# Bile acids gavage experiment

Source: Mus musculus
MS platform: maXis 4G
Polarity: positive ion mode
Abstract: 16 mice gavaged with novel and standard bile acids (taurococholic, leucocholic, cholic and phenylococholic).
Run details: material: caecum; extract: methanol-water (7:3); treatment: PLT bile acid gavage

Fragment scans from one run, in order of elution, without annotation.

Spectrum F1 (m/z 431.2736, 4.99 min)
main peaks [over 20%]: 95.0910, 108.0856, 135.1176, 145.1006, 147.0825, 149.1388, 159.1211, 160.1173, 161.1355, 163.1131, 173.1372, 175.1173, 175.1462, 223.1540, 337.2489, 355.2662, 356.2696, 429.2710.

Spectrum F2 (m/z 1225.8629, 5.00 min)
main peaks [over 20%]: 373.2773, 391.2873, 817.5890, 818.5885. other peaks [up to 20%]: 298.2337, 355.2694, 356.2672, 374.2770, 375.2841, 392.2810, 409.2935, 410.2769, 431.2776, 800.5748, 815.5569, 819.6014, 820.5831, 840.5762.

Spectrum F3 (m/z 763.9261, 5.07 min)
main peaks [over 20%]: 300.1521, 355.2448, 526.3257. other peaks [up to 20%]: 129.1081, 201.1236, 229.1154, 301.1583, 313.1806, 353.2530, 354.2538, 356.2466, 373.2754, 413.2470, 429.2543, 472.2724, 611.4049, 625.3434, 639.4042.

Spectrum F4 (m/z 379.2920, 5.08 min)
main peaks [over 20%]: 105.0742, 119.0892, 129.0753, 131.0882, 135.0827, 147.0819, 151.0779, 157.1035, 161.0962, 163.0777, 171.1185, 175.0769, 175.1131, 185.0970, 189.0925, 203.1087, 245.1900, 344.2571.

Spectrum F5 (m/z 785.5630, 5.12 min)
main peaks [over 20%]: 361.2826, 379.2922. other peaks [up to 20%]: 84.0494, 84.0878, 102.0605, 137.1404, 141.1041, 159.0943, 187.1406, 226.0759, 230.1286, 303.1654, 362.2814, 379.2192, 380.2940, 381.3000, 405.3050, 583.1664.

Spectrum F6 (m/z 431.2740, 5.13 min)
main peaks [over 20%]: 431.2741. other peaks [up to 20%]: 106.0772, 109.1073, 111.0865, 131.0909, 147.1171, 161.1005, 175.1194, 188.1409, 227.1739, 242.9499, 253.2004, 255.0468, 271.9447, 330.0612, 355.2732, 429.2216, 429.2628.

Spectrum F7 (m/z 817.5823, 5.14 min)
main peaks [over 20%]: 355.2602, 356.2638, 373.2703, 374.2745, 391.2809. other peaks [up to 20%]: 159.1180, 319.2384, 337.2498, 338.2528, 343.2586, 357.2661, 375.2765, 392.2851.

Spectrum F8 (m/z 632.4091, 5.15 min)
main peaks [over 20%]: 355.2605, 373.2728, 632.4135. other peaks [up to 20%]: 159.1200, 225.1093, 337.2520, 345.2788, 356.2670, 357.2641, 374.2716, 391.2839, 392.2897, 410.2475, 431.2757, 432.2781, 447.2403, 605.3903, 614.3976.

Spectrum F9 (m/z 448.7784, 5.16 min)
main peaks [over 20%]: 355.2610, 429.2306, 447.2386. other peaks [up to 20%]: 107.0897, 133.1024, 135.1192, 145.1048, 159.1192, 161.1359, 173.1341, 175.1482, 207.1380, 337.2500, 356.2687, 373.2695, 411.2195, 430.2366, 446.2709.

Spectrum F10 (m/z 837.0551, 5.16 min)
main peaks [over 20%]: 431.2741. other peaks [up to 20%]: 373.2725, 391.2817, 426.3199, 432.2778, 632.4111, 632.9128, 633.4146.

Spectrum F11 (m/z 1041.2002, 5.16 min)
main peaks [over 20%]: 373.2719, 391.2798, 431.2770, 632.4135, 632.9132, 633.4118, 836.5519, 837.0551, 837.5613. other peaks [up to 20%]: 355.2586, 392.2841, 633.9104, 634.3190, 634.9001, 817.5765, 838.0583, 838.5491, 861.5405.

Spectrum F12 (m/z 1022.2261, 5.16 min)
main peaks [over 20%]: 373.2714, 391.2821, 392.2870, 817.5793, 818.5784. other peaks [up to 20%]: 355.2637, 374.2735, 375.2795, 393.2917, 394.2847, 613.3250, 800.5811, 819.5869.

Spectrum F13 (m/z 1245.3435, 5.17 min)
main peaks [over 20%]: 426.3180, 431.2745, 432.2769, 836.5630, 837.0567, 837.5430, 839.5587, 840.5630. other peaks [up to 20%]: 373.2682, 391.2789, 427.3202, 449.2886, 632.9094, 817.5843, 818.5650, 838.0580, 838.5484, 841.5678.

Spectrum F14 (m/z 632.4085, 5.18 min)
main peaks [over 20%]: 355.2607, 356.2626, 373.2720, 391.2821, 431.2788, 632.4089. other peaks [up to 20%]: 102.0599, 223.1284, 264.0652, 337.2452, 371.2600, 374.2764, 392.2773, 443.2183, 447.2405, 448.2354, 483.2587, 614.3973.

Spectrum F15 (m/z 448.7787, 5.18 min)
main peaks [over 20%]: 355.2594, 356.2630, 429.2322, 447.2397. other peaks [up to 20%]: 105.0712, 131.0881, 157.1026, 159.1196, 161.1336, 199.1479, 271.2020, 319.2433, 337.2494, 338.2543, 373.2734, 374.2819, 446.2605, 446.7876.

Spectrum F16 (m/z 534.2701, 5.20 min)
main peaks [over 20%]: 447.2394, 448.2404, 465.2513, 466.2547, 483.2625. other peaks [up to 20%]: 126.0245, 142.9393, 244.0413, 411.2177, 429.2268, 449.2495, 484.2665, 485.2809, 494.2459, 511.2520, 512.2476, 531.3239, 532.3511.

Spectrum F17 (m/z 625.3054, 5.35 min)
main peaks [over 20%]: 622.0266, 623.0312. other peaks [up to 20%]: 86.1037, 159.1006, 173.1211, 181.0913, 211.1452, 215.0696, 216.1306, 233.1700, 246.1451, 267.1517, 303.1614, 325.1148, 401.2086, 527.1909, 539.9864, 545.2177.

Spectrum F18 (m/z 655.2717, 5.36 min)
main peaks [over 20%]: 103.0589, 119.0892, 173.0873, 177.0563, 182.0505, 184.1336, 185.1323, 205.0894, 229.1583, 245.1297, 250.0847, 273.1250, 286.0139, 301.1033, 402.1722, 432.2753, 445.2329, 597.2679.

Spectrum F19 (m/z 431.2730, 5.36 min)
main peaks [over 20%]: 429.2599, 431.2740. other peaks [up to 20%]: 92.9940, 110.0755, 121.1035, 143.0883, 149.1338, 189.1020, 203.1000, 218.9370, 223.1844, 293.0352, 301.1856, 305.1294, 339.1894, 412.2110, 413.2593, 414.2234.

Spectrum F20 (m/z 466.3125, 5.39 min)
main peaks [over 20%]: 85.0323, 123.0461, 277.2155, 305.2094, 445.2255, 466.3131. other peaks [up to 20%]: 107.0900, 124.0537, 144.1048, 145.1073, 163.0778, 306.2148, 343.2244, 355.2633, 407.2445, 447.2388, 463.2299, 464.2444.

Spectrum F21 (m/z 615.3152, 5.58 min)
main peaks [over 20%]: 202.0822, 313.1495, 325.1501. other peaks [up to 20%]: 95.0887, 146.0578, 148.0770, 203.0866, 281.1594, 314.1549, 315.1624, 337.2402, 357.2758, 462.2589, 465.2516, 484.2516, 490.2230, 520.2505, 615.3131.

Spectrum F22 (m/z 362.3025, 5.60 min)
main peaks [over 20%]: 91.0599, 270.2415, 271.2462, 362.3010. other peaks [up to 20%]: 92.0619, 93.0728, 98.9804, 110.0764, 124.0788, 132.0831, 147.1278, 161.9697, 165.0775, 168.0884, 180.1061, 272.0904, 307.1172, 323.8690.

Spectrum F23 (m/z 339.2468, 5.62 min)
main peaks [over 20%]: 180.1016, 181.1026, 224.0596, 240.0646, 242.0640. other peaks [up to 20%]: 120.0859, 134.0994, 196.0685, 197.0664, 204.0326, 205.0430, 206.0446, 214.0751, 241.0530, 258.0354, 258.0605, 258.0863, 329.1286.

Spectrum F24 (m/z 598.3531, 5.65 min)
main peaks [over 20%]: 180.1033. other peaks [up to 20%]: 124.0791, 162.0566, 181.1066, 190.0513, 208.0599, 303.1682, 304.1730, 305.1822, 345.1760.

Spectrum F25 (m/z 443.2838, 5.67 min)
main peaks [over 20%]: 443.2866. other peaks [up to 20%]: 85.0260, 147.1167, 153.1023, 159.0338, 163.1261, 180.1041, 200.1514, 235.1004, 285.1885, 295.1880, 314.0498, 323.1895, 335.1866, 353.2354, 354.2046, 356.1556, 360.9958.

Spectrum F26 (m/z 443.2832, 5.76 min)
main peaks [over 20%]: 443.2867. other peaks [up to 20%]: 110.9807, 132.0926, 139.0194, 149.1150, 153.0960, 159.0987, 180.1042, 188.1427, 189.0317, 203.0986, 235.1067, 243.0988, 286.1887, 321.1706, 340.9444, 419.1284, 441.2702.

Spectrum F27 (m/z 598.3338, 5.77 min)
main peaks [over 20%]: 162.0570, 180.1025, 190.0512, 208.0618. other peaks [up to 20%]: 120.0814, 134.0645, 147.1219, 148.0423, 159.1188, 163.0643, 181.1103, 209.0657, 213.1646, 295.2381, 319.2472, 337.2480, 338.2422, 462.2647.

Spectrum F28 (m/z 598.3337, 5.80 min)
main peaks [over 20%]: 162.0571, 180.1026, 190.0503, 208.0625, 303.1693, 337.2485. other peaks [up to 20%]: 145.1027, 147.1159, 161.1357, 163.0594, 181.1096, 182.1075, 191.0550, 209.0648, 213.1662, 353.1891, 355.2662, 462.2647.

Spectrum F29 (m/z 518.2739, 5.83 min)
main peaks [over 20%]: 413.2346, 431.2452, 432.2538, 449.2559, 450.2576, 467.2680. other peaks [up to 20%]: 95.0944, 149.0965, 304.8970, 321.2452, 395.2206, 406.8622, 409.1936, 414.2426, 449.1925, 468.2695, 495.2545, 515.3560.

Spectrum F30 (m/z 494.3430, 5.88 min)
main peaks [over 20%]: 104.1110, 123.0457, 184.0749, 333.2393, 494.3441. other peaks [up to 20%]: 85.0312, 86.1021, 125.0004, 133.1053, 144.1046, 177.0877, 185.0730, 247.1616, 305.2451, 306.2602, 334.2445, 335.2426, 465.2484.

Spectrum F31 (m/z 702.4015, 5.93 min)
main peaks [over 20%]: 229.1563, 333.1801. other peaks [up to 20%]: 149.1225, 184.0738, 209.0817, 211.1373, 233.0823, 271.1494, 287.1685, 334.1864, 337.2354, 343.1680, 402.2440, 471.1373, 474.2638, 536.2305, 558.0518, 644.0014.

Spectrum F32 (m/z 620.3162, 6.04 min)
main peaks [over 20%]: 230.0414, 413.2661, 540.0095, 620.3138. other peaks [up to 20%]: 129.1069, 148.0065, 208.0582, 231.0452, 395.2492, 396.2529, 413.9774, 475.9901, 477.9897, 484.2445, 502.2573, 520.2684, 521.2672, 558.0103.

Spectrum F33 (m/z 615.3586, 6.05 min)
main peaks [over 20%]: 162.0574, 190.0548, 208.0601, 355.2594, 462.2626, 484.2446. other peaks [up to 20%]: 148.0090, 163.0607, 209.0616, 337.2559, 338.2635, 356.2664, 395.2538, 464.2623, 480.2720, 502.2624, 520.2657, 536.2562.

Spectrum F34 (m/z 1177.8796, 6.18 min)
main peaks [over 20%]: 357.2769, 358.2805, 375.2870, 785.5913, 786.5945. other peaks [up to 20%]: 339.2664, 359.2825, 376.2909, 393.2978, 394.3005, 767.5806, 768.5819, 787.5972, 788.6013.

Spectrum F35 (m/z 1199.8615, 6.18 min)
main peaks [over 20%]: 415.2794, 807.5727, 808.5757. other peaks [up to 20%]: 416.2828, 417.2849, 433.2899, 434.2940, 608.4198, 608.9180, 809.5778.

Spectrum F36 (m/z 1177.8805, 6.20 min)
main peaks [over 20%]: 357.2768, 358.2802, 375.2870, 785.5909, 786.5941. other peaks [up to 20%]: 339.2672, 359.2831, 376.2905, 393.2984, 767.5794, 768.5835, 787.5950, 788.5989.

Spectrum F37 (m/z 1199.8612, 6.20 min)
main peaks [over 20%]: 415.2795, 416.2826, 807.5722, 808.5762. other peaks [up to 20%]: 417.2854, 433.2901, 434.2925, 809.5784.

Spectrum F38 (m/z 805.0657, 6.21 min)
main peaks [over 20%]: 415.2796, 416.2831. other peaks [up to 20%]: 357.2764, 358.2794, 375.2889, 410.3240, 413.2644, 433.2911, 434.2953, 608.4197, 608.9203.

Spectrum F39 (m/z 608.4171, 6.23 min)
main peaks [over 20%]: 357.2759, 358.2774. other peaks [up to 20%]: 295.2261, 339.2667, 340.2696, 355.2612, 357.1864, 359.2810, 412.2777, 413.2774, 447.2324, 449.2581, 465.2067, 467.2588, 468.2724, 513.2918, 579.2064, 608.4169.

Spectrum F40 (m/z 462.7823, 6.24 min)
main peaks [over 20%]: 104.1086, 184.0750, 299.2529, 357.2733, 419.2111, 447.2399, 449.2494. other peaks [up to 20%]: 120.9639, 145.9963, 240.1033, 339.2446, 358.2741, 401.2139, 420.2217, 429.2151, 431.2463, 448.2453, 450.2623.

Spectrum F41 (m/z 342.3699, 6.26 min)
main peaks [over 20%]: 186.2210, 342.3715. other peaks [up to 20%]: 84.0950, 95.0865, 106.0410, 183.1973, 184.0742, 184.2080, 185.0419, 185.2125, 187.0563, 187.2267, 190.0389, 200.2059, 202.2175, 203.2223, 335.1872, 340.2697.

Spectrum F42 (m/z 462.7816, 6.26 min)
main peaks [over 20%]: 104.1105, 184.0732, 357.2784, 419.2143, 429.2315, 431.2440, 447.2350, 448.2429, 449.2527. other peaks [up to 20%]: 133.1047, 240.0992, 311.1931, 329.1978, 401.2009, 413.2301, 430.2290, 432.2429, 447.1721.

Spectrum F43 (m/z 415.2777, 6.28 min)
main peaks [over 20%]: 413.2617, 415.2774. other peaks [up to 20%]: 91.0599, 107.0812, 109.1028, 119.0904, 131.0845, 133.0664, 169.1035, 184.0736, 185.1371, 203.1447, 211.1465, 247.1586, 266.2790, 356.2618, 357.2718, 400.0360.

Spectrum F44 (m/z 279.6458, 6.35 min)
main peaks [over 20%]: 104.1104, 112.9939, 125.0025, 184.0736, 190.9640, 198.9680, 210.9647, 216.9795, 228.9783. other peaks [up to 20%]: 86.1016, 131.0050, 136.9340, 149.0137, 154.9440, 162.9496, 172.9540, 180.9571, 185.0791.

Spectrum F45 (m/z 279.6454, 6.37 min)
main peaks [over 20%]: 104.1109, 184.0742, 216.9783. other peaks [up to 20%]: 86.1007, 112.9938, 125.0026, 131.0042, 136.9328, 149.0140, 162.9474, 163.0170, 172.9539, 185.0761, 190.9633, 192.9579, 198.9686, 228.9788, 258.0385.

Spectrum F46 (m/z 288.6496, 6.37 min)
main peaks [over 20%]: 104.1109, 125.0030, 184.0733, 214.9402, 240.0962, 256.0015, 274.0104. other peaks [up to 20%]: 86.1011, 95.0915, 133.1038, 170.9923, 172.9915, 181.0327, 216.9767, 237.9930, 240.9585, 258.0067, 270.9635.

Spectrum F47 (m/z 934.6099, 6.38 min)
main peaks [over 20%]: 542.3178, 543.3228. other peaks [up to 20%]: 104.1114, 184.0770, 483.2423, 520.3400, 544.3339.

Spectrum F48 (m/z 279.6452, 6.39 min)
main peaks [over 20%]: 104.1110, 125.0033, 149.0156, 184.0744, 190.9647, 216.9795. other peaks [up to 20%]: 86.1012, 112.9946, 131.0048, 136.9351, 167.0260, 172.9530, 181.0282, 185.0795, 198.9678, 228.9796, 240.1009, 244.0267.

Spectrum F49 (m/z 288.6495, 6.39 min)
main peaks [over 20%]: 104.1106, 184.0745, 214.9389, 237.9971, 240.0981, 256.0035. other peaks [up to 20%]: 125.0004, 133.1046, 146.9980, 157.0171, 181.0262, 206.9230, 216.9789, 228.9788, 252.9559, 258.0031, 272.9598, 274.0188.

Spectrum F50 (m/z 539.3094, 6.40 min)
main peaks [over 20%]: 104.1113, 483.2466. other peaks [up to 20%]: 105.1146, 146.9842, 184.0750, 337.2704, 473.1983, 484.2488, 502.3293.

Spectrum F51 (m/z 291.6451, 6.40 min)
main peaks [over 20%]: 104.1103, 184.0746, 216.9790, 228.9769. other peaks [up to 20%]: 86.0999, 112.9930, 121.1038, 125.0036, 149.0152, 149.0368, 162.9545, 163.0209, 172.9523, 185.0751, 190.9636, 192.9572, 198.9725, 223.0647.

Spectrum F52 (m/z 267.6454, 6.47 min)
main peaks [over 20%]: 104.1121, 125.0039, 184.0753, 190.9644, 216.9810. other peaks [up to 20%]: 86.1021, 98.9887, 112.9939, 118.9223, 131.0020, 149.0127, 154.9433, 162.9481, 167.0268, 172.9534, 181.0308, 198.9692, 240.1005.

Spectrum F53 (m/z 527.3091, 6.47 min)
main peaks [over 20%]: 104.1113, 184.0742, 240.0982, 313.2745, 469.2691, 471.2446. other peaks [up to 20%]: 86.1069, 105.1125, 146.9843, 185.0672, 314.2802, 337.2654, 354.2949, 469.2214, 470.2791, 483.2534, 496.3298, 502.3297.

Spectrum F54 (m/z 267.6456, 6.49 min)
main peaks [over 20%]: 125.0026, 184.0749, 190.9624, 216.9770. other peaks [up to 20%]: 86.1015, 104.1124, 105.1153, 107.0875, 118.9226, 149.0115, 163.0180, 166.0655, 172.9544, 180.9639, 181.0280, 185.0820, 198.9700, 240.0980.

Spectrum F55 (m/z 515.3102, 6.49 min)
main peaks [over 20%]: 146.9845, 313.2729, 459.2468. other peaks [up to 20%]: 86.1022, 104.1122, 164.9928, 184.0742, 240.0971, 257.2527, 314.2751, 335.2594, 457.2375, 460.2520.

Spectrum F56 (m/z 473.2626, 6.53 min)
main peaks [over 20%]: 433.2301. other peaks [up to 20%]: 120.9693, 145.9998, 164.0098, 176.9893, 195.0028, 246.9877, 299.2578, 300.2646, 308.9433, 313.2707, 314.2725, 353.2608, 364.9677, 415.2196, 434.2321, 449.1944, 467.2028.

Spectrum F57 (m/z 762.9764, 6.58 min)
main peaks [over 20%]: 104.1110, 515.3108, 518.3179, 519.3221, 762.9766. other peaks [up to 20%]: 86.1019, 105.1148, 184.0779, 459.2442, 478.3262, 496.3355, 497.3372, 510.3518, 515.8143, 516.3174, 520.3297.

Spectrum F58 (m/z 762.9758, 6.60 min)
main peaks [over 20%]: 104.1111, 518.3190, 519.3214, 762.9787. other peaks [up to 20%]: 105.1139, 184.0748, 459.2469, 460.2606, 478.3237, 496.3374, 497.3340, 510.3584, 515.3125, 515.8154, 520.3198.

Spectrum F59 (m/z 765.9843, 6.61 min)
main peaks [over 20%]: 104.1108, 518.3199, 519.3238. other peaks [up to 20%]: 105.1145, 184.0724, 459.2453, 460.2478, 478.3298, 496.3375, 497.3433, 510.3681, 515.3161, 515.8139, 520.3228, 762.9809, 763.4833, 763.9803.

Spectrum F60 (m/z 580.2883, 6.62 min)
main peaks [over 20%]: 104.1114, 216.9796, 437.1875, 478.2544. other peaks [up to 20%]: 86.1016, 105.1154, 162.9505, 179.0451, 184.0727, 198.9673, 449.1968, 467.2136, 475.2068, 479.2513, 496.2604, 496.3309, 534.2766, 580.2938.

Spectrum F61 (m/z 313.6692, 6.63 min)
main peaks [over 20%]: 104.1112, 184.0748, 216.9793. other peaks [up to 20%]: 112.9947, 125.0053, 131.0038, 149.0140, 163.0158, 180.9579, 190.9577, 198.9692, 228.9785, 237.9872, 240.1009, 244.0338, 255.0003, 256.0031, 258.0400.

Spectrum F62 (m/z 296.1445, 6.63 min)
main peaks [over 20%]: 104.1131, 184.0745, 237.9961, 256.0044. other peaks [up to 20%]: 102.0979, 149.0206, 190.9636, 192.9587, 196.9299, 210.9650, 214.9415, 216.9824, 228.9814, 232.9489, 252.9552, 270.9703, 274.0176, 276.0256.

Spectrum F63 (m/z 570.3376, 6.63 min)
main peaks [over 20%]: 86.1009, 104.1107, 122.0640, 140.0733, 158.0834, 176.0928, 184.0747, 220.0355, 276.0633, 509.2593, 516.3011. other peaks [up to 20%]: 125.0047, 159.0865, 163.1539, 202.0327, 266.2884, 339.3039, 510.2758.

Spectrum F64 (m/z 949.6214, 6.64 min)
main peaks [over 20%]: 104.1113, 184.0728, 496.3382, 497.3362, 518.3187. other peaks [up to 20%]: 84.0880, 285.1514, 360.1580, 440.3138, 459.2459, 478.3304, 496.2461, 498.3460, 515.3248, 519.3293, 522.3566, 544.3311, 900.5356.

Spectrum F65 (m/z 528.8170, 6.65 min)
main peaks [over 20%]: 104.1108, 184.0761, 195.0042, 240.0956, 337.2729. other peaks [up to 20%]: 146.9859, 185.0831, 187.0838, 338.2729, 339.2943, 340.2913, 439.2294, 459.2479, 475.2194, 485.2648, 496.3347, 518.3279, 527.3005.

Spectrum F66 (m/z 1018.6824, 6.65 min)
main peaks [over 20%]: 104.1110, 184.0741, 496.3398, 497.3406, 518.3211, 519.3228, 522.3527, 523.3525. other peaks [up to 20%]: 459.2477, 460.2519, 510.3616, 518.2454, 520.3215, 521.3183, 544.3331, 1014.6446, 1015.6655, 1016.6443.

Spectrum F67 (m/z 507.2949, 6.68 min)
main peaks [over 20%]: 104.1112, 184.0738, 337.2722, 475.2131, 476.2154, 496.3374. other peaks [up to 20%]: 86.1024, 155.0085, 195.0010, 313.2734, 339.2901, 340.2852, 457.2061, 459.2450, 461.2607, 478.3302, 493.2215, 497.3398.

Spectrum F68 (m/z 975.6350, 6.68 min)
main peaks [over 20%]: 496.3364, 497.3409. other peaks [up to 20%]: 104.1110, 184.0738, 478.3253, 498.3429, 518.3196.

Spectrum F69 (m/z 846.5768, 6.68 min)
main peaks [over 20%]: 518.3185, 519.3229. other peaks [up to 20%]: 104.1108, 105.1143, 184.0756, 459.2433, 460.2461, 496.3385, 520.3267.

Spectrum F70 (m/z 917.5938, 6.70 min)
main peaks [over 20%]: 339.2867, 438.2947, 462.2951, 480.3057, 481.3101, 482.3570. other peaks [up to 20%]: 104.1109, 184.0743, 216.0615, 266.2841, 284.2934, 340.2898, 420.2811, 439.2981, 460.2764, 463.2946, 482.2565, 483.3644.

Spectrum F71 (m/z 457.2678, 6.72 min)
main peaks [over 20%]: 176.9934, 417.2358. other peaks [up to 20%]: 146.0025, 155.0125, 195.0025, 228.9795, 266.2800, 267.2839, 284.2881, 285.3000, 313.2724, 326.9520, 337.2665, 382.9860, 399.2232, 418.2328, 433.1984, 451.2137.

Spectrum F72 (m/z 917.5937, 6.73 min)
main peaks [over 20%]: 104.1104, 184.0739, 339.2849, 438.2946, 462.2918, 480.3048, 482.3578, 522.3494, 544.3350. other peaks [up to 20%]: 340.2886, 439.2961, 481.3210, 482.2521, 483.3566, 518.3165, 523.3565, 524.3644, 545.3356.

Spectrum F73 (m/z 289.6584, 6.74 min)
main peaks [over 20%]: 104.1095, 184.0744, 214.9411, 240.0978, 256.0013, 274.0154. other peaks [up to 20%]: 95.0882, 112.9945, 125.0042, 181.0276, 185.0758, 190.9596, 210.9659, 216.9778, 228.9762, 237.9900, 252.9509, 270.9680.

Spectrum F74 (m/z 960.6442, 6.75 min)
main peaks [over 20%]: 522.3521, 523.3546. other peaks [up to 20%]: 104.1107, 184.0735, 339.2842, 480.3408, 481.3101, 481.3484, 482.3550, 504.3401, 524.3559, 544.3312.
